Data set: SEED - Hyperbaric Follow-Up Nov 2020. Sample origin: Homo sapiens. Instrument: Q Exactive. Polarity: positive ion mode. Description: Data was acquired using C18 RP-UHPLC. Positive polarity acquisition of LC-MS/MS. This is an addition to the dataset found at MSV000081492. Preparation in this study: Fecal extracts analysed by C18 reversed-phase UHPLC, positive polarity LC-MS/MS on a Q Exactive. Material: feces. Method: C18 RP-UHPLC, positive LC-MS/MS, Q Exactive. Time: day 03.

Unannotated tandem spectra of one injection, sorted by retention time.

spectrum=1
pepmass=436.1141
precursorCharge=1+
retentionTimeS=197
91.8898,0.09
202.9433,0.06
400.0929,0.71
418.1032,1.00
436.1151,0.79

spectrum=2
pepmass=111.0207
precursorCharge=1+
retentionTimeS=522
55.0551,0.10
88.0049,1.00
93.0705,0.17
97.0101,0.43

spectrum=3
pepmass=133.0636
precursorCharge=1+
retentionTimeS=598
52.9452,0.07
65.0268,0.10
77.9056,0.05
83.9205,0.07
93.0453,0.09
98.0087,0.08
106.0531,0.07
117.1510,0.07
133.0637,1.00

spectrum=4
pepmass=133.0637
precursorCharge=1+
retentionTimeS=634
63.9063,0.04
91.8869,0.07
92.0375,0.05
93.0454,0.10
133.0638,1.00

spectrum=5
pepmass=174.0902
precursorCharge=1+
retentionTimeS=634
76.0744,0.05
92.0375,0.17
98.9330,0.06
133.0634,0.19
174.0901,1.00

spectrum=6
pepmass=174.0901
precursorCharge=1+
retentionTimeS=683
76.9260,0.03
78.9887,0.03
92.0375,0.14
111.0561,0.05
133.0635,0.15
150.9185,0.04
165.0532,0.04
174.0902,1.00
